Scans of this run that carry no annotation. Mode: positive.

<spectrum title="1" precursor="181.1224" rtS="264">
<mz>121.0954 135.1219 139.0761 150.0862 159.9449 159.9768 181.1243</mz>
<RelativeIntensity>9 8 10 11 6 12 100</RelativeIntensity>
</spectrum>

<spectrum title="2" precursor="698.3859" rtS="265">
<mz>89.0573 124.0803 133.0864 168.1058 177.1159 208.0961 209.1029 252.1284 280.1181 281.1217 282.1322 301.1876 331.1699 343.1595 379.2219 387.1962 392.1366 405.2040 407.2189 408.2251 593.3375 679.3710</mz>
<RelativeIntensity>8 9 10 9 10 17 9 23 100 14 21 9 8 9 21 8 8 19 51 11 17 11</RelativeIntensity>
</spectrum>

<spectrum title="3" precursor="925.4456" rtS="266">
<mz>301.1533 302.1551 303.1700 343.1721 344.1682 366.1451 378.1483 379.1461 383.1657 394.1388 396.1570 499.2044 508.1848 509.1830 633.2654 634.2756 666.2936 905.4115 921.4011 922.0136 922.4281 923.4099</mz>
<RelativeIntensity>100 22 25 45 22 26 49 51 28 40 37 65 24 25 64 31 29 29 54 29 24 28</RelativeIntensity>
</spectrum>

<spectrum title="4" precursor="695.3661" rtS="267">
<mz>162.0895 180.1045 208.0710 208.0941 252.1241 264.1255 280.1170 281.1227 282.1248 343.1651 344.1744 377.2011 405.2023 407.2191 428.1897 429.2049 679.3560 695.3600</mz>
<RelativeIntensity>4 9 6 9 20 8 100 17 4 15 4 5 33 5 4 5 5 6</RelativeIntensity>
</spectrum>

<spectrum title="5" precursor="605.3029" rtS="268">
<mz>80.0540 87.0422 89.0604 102.0677 124.0800 133.0855 155.1012 166.0872 177.1133 180.0984 188.1021 199.1249 221.1395 273.1579 299.1366 301.1542 302.1590 303.1692 305.1503 452.2143 480.2145 481.2248</mz>
<RelativeIntensity>11 13 34 21 22 43 11 24 37 12 14 11 20 10 13 100 16 22 12 13 16 13</RelativeIntensity>
</spectrum>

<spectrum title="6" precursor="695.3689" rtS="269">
<mz>157.1028 166.0862 175.1036 180.1027 252.1195 254.1434 274.1723 280.1169 281.1246 281.1939 282.1262 303.1652 405.2008 406.2013 407.2157 427.1858 512.2358 547.7822 552.2625 677.3569 692.3831 695.3778</mz>
<RelativeIntensity>4 6 5 6 17 4 4 100 22 4 5 5 27 14 8 6 4 7 7 5 5 8</RelativeIntensity>
</spectrum>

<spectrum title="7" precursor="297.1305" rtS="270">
<mz>95.0631 95.0891 115.0397 129.0710 136.0589 138.9878 155.0865 160.9241 167.1401 228.0661 237.1066 237.1475 245.0942 255.1747 256.1617 257.9696 263.2454 279.1841 279.2288 295.1467 295.2266 297.1276</mz>
<RelativeIntensity>7 15 9 9 6 5 5 5 7 8 5 6 6 6 5 7 7 4 5 18 4 100</RelativeIntensity>
</spectrum>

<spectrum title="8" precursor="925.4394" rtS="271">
<mz>218.0821 246.1000 301.1552 303.1706 335.1428 343.1681 378.1438 394.1417 396.1477 475.2251 541.2094 543.2285 615.2534 633.2623 634.2800 666.2908 668.3034 905.4166 906.4335 922.0089 923.4290 925.4420</mz>
<RelativeIntensity>33 16 100 32 16 17 52 28 14 21 25 23 17 31 16 30 16 37 14 24 45 20</RelativeIntensity>
</spectrum>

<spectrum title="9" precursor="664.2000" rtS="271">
<mz>80.0542 89.0591 102.0692 124.0782 133.0856 144.0753 146.0949 155.0992 161.1182 164.0973 175.0969 177.1129 198.1231 199.1242 221.1387 232.1337 234.1423 243.1521 265.1696 307.9358 309.6978 364.2030</mz>
<RelativeIntensity>15 91 34 48 100 18 32 34 15 11 19 74 8 19 19 15 10 12 12 8 9 8</RelativeIntensity>
</spectrum>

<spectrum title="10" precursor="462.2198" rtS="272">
<mz>115.0507 148.0743 166.0861 169.1049 218.0827 291.1713 292.1726 293.1862 295.1491 301.1556 303.1545 312.1582 321.2171 334.6685 344.1772 366.1418 378.1464 381.1347 390.6732 441.0370 447.3471 460.2550</mz>
<RelativeIntensity>100 8 46 9 19 26 8 12 8 30 7 7 7 9 7 22 23 6 7 7 6 6</RelativeIntensity>
</spectrum>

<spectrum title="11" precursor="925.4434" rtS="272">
<mz>218.0823 301.1541 302.1595 303.1696 335.1451 343.1648 344.1723 366.1412 378.1445 394.1415 396.1600 490.2349 501.2117 502.2155 541.2114 592.3203 615.2588 633.2714 666.3018 905.4207 923.4177 925.4434</mz>
<RelativeIntensity>28 100 19 20 16 28 13 13 45 42 13 22 20 12 20 15 15 28 26 27 23 14</RelativeIntensity>
</spectrum>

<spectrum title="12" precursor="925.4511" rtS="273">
<mz>218.0823 301.1543 302.1583 303.1720 343.1655 366.1493 368.1713 378.1424 379.1407 394.1400 475.2308 492.1853 493.2415 508.1838 592.3221 633.2588 669.3098 905.4227 907.4134 922.0029 923.4232 925.4462</mz>
<RelativeIntensity>30 100 25 31 44 24 29 55 24 34 26 27 16 30 19 51 15 20 26 21 20 18</RelativeIntensity>
</spectrum>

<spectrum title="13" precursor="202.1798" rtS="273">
<mz>109.0990 159.0898 167.1043 174.1862 177.9774 184.1686 184.2075 185.1633 185.2084 189.0797 191.0200 202.1815</mz>
<RelativeIntensity>2 5 2 26 1 15 2 2 2 3 2 100</RelativeIntensity>
</spectrum>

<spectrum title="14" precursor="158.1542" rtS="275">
<mz>102.0895 158.1551</mz>
<RelativeIntensity>11 100</RelativeIntensity>
</spectrum>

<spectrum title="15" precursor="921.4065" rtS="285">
<mz>133.0874 218.0829 299.1404 301.1515 303.1740 343.1656 366.1431 378.1468 394.1389 425.2331 475.2350 480.1843 499.1979 501.2057 591.2999 614.2526 631.2559 633.2653 634.2585 666.2981 789.3560 905.4194</mz>
<RelativeIntensity>14 61 50 26 14 40 31 26 100 14 29 22 54 24 17 25 24 48 23 15 17 23</RelativeIntensity>
</spectrum>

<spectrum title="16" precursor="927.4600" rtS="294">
<mz>180.1019 220.0969 303.1643 335.1412 378.1404 396.1550 397.1570 459.1787 521.2341 554.7678 595.3438 596.3513 607.3112 635.2798 636.2668 800.8790 909.4106 909.4656 910.4499 925.4052 925.4435 927.4551</mz>
<RelativeIntensity>14 15 17 11 47 48 12 11 29 12 20 31 17 100 30 12 12 29 14 13 12 32</RelativeIntensity>
</spectrum>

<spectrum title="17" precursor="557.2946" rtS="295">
<mz>102.0640 118.0654 151.9808 165.0789 170.0599 175.1398 177.1103 242.1199 255.1464 317.0358 321.1918 328.8908 380.2300 386.6791 413.1860 447.9179 448.1841 485.1542 488.5150 489.1620 555.2841 557.2930</mz>
<RelativeIntensity>8 9 9 9 9 10 9 9 9 9 9 9 11 9 12 9 8 9 8 10 10 100</RelativeIntensity>
</spectrum>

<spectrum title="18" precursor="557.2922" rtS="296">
<mz>87.0826 99.0787 133.0846 166.0451 176.0956 201.1158 209.1381 227.1531 232.1348 252.1309 256.1404 264.2611 303.1243 341.1589 343.1610 380.1494 449.1293 457.0424 471.0795 541.2174 555.2188 557.2933</mz>
<RelativeIntensity>10 7 8 9 8 10 9 8 7 11 7 9 10 7 9 7 7 9 7 9 12 100</RelativeIntensity>
</spectrum>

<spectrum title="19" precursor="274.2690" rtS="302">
<mz>87.0259 139.1092 166.1211 217.0503 230.2494 256.2575</mz>
<RelativeIntensity>81 100 81 66 69 100</RelativeIntensity>
</spectrum>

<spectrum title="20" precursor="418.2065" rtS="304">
<mz>130.0647 131.0678 199.0479 221.1669 228.1372 229.1295 236.1466 273.1575 284.3344 289.1531 290.1586 291.1573 300.1604 300.1874 301.1548 356.1272 373.1382 391.1339 398.1819 409.1586 416.3516 418.2121</mz>
<RelativeIntensity>49 5 4 4 4 9 4 5 5 76 8 6 4 3 22 4 4 4 3 6 4 100</RelativeIntensity>
</spectrum>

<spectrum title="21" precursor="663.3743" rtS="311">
<mz>122.1048 133.8994 135.0994 143.0884 197.1307 205.0999 232.1763 234.1423 237.1503 256.9626 329.1639 341.7185 343.1302 456.6815 481.2687 482.2714 519.0887 527.3294 624.3332 645.3978 660.4220 663.3729</mz>
<RelativeIntensity>3 3 3 4 3 3 2 2 2 3 3 3 9 3 7 5 3 3 3 3 6 100</RelativeIntensity>
</spectrum>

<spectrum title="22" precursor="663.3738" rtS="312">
<mz>107.0691 111.0742 142.0934 153.1028 155.1011 299.1443 325.1977 363.2361 416.2695 476.7623 481.3421 482.2744 489.2991 504.2529 512.2432 515.3242 520.9481 576.3084 601.0294 623.0950 661.4142 663.3788</mz>
<RelativeIntensity>3 4 4 3 3 4 4 6 4 5 3 3 4 6 3 3 4 4 4 3 5 100</RelativeIntensity>
</spectrum>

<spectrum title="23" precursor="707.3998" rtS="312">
<mz>83.0854 89.0597 127.0598 133.0432 227.1505 257.2000 311.0381 321.1270 348.1940 410.2525 411.2409 441.2686 521.0741 570.3560 605.0497 651.2468 681.0811 683.3539 701.3597 704.4229 705.4695 707.4003</mz>
<RelativeIntensity>4 8 3 3 4 4 3 3 3 4 5 4 3 4 3 3 3 4 4 6 5 100</RelativeIntensity>
</spectrum>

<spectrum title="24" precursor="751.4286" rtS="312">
<mz>89.0638 131.0901 153.0681 207.0487 209.1245 221.1392 315.9154 334.2396 373.0983 402.2830 451.0943 459.0649 547.2338 569.3219 570.3177 593.5743 601.2308 669.3394 695.2791 716.4086 747.4756 751.4297</mz>
<RelativeIntensity>5 6 4 5 5 5 4 5 5 4 5 4 5 8 5 5 5 6 7 5 5 100</RelativeIntensity>
</spectrum>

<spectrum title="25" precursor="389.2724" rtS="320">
<mz>135.0815 142.0807 145.0983 147.1191 149.1335 155.1508 157.0986 159.1189 165.1233 169.1013 173.1333 185.1320 211.1442 213.1612 295.2094 325.2537 326.2563 335.2375 353.2451 355.2743 371.2559 372.2651</mz>
<RelativeIntensity>5 5 14 13 7 4 6 6 7 5 4 8 5 6 5 45 15 7 20 5 100 27</RelativeIntensity>
</spectrum>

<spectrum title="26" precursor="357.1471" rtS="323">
<mz>93.0673 95.0846 160.1202 162.1177 168.0447 171.0818 174.1406 214.1313 221.1858 231.1368 251.2392 265.1823 273.1898 311.2691 314.1853 332.1978 332.3053 339.2606 341.2566 349.9599 355.2573 357.1479</mz>
<RelativeIntensity>3 4 5 5 4 5 4 5 4 4 4 4 4 4 13 4 8 3 13 4 5 100</RelativeIntensity>
</spectrum>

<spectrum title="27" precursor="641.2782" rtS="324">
<mz>117.0719 133.0843 143.0876 199.1494 200.1497 287.1423 313.2750 341.2156 402.2006 409.1698 462.2461 475.1635 480.2112 482.2616 519.2448 521.0765 521.2313 581.1153 581.2548 582.2430 639.2919 641.2834</mz>
<RelativeIntensity>10 8 13 35 12 9 13 10 10 11 11 9 14 10 8 8 9 9 12 16 19 100</RelativeIntensity>
</spectrum>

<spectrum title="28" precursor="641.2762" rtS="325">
<mz>157.1022 172.1232 177.1106 199.1486 209.1589 226.1568 310.1927 357.8427 429.8863 461.2250 512.5352 519.2440 521.2434 521.2753 522.2335 556.0436 579.2879 581.2590 582.2750 583.2451 639.2892 641.2776</mz>
<RelativeIntensity>7 5 6 9 6 6 6 6 6 7 6 8 13 7 9 5 6 23 7 6 19 100</RelativeIntensity>
</spectrum>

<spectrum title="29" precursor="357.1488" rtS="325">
<mz>105.0720 119.0838 122.0585 138.0038 180.0928 197.0642 201.0953 203.1048 215.0746 225.0379 235.1743 243.2119 267.1906 318.0832 325.9220 333.0991 337.2189 339.1958 341.1371 341.2509 355.1239 357.1501</mz>
<RelativeIntensity>6 8 6 8 6 6 7 6 7 7 8 9 7 13 6 7 8 7 7 11 7 100</RelativeIntensity>
</spectrum>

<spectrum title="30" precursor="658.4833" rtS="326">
<mz>117.0679 117.0919 118.0936 137.0470 166.0927 175.1354 233.1705 234.1757 239.1474 256.9709 265.1534 291.2138 343.1291 348.7201 349.2669 355.2220 357.1476 468.1650 596.3074 655.3236 655.7246 656.3157</mz>
<RelativeIntensity>14 100 10 12 11 48 38 10 11 11 10 31 12 10 11 13 20 12 12 28 11 18</RelativeIntensity>
</spectrum>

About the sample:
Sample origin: Homo sapiens
MS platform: maXis
Study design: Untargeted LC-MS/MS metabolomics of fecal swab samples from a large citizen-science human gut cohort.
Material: feces
Extract: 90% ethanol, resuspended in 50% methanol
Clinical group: unhealthy (not otherwise specified)
Data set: AmericanGut3K dataset
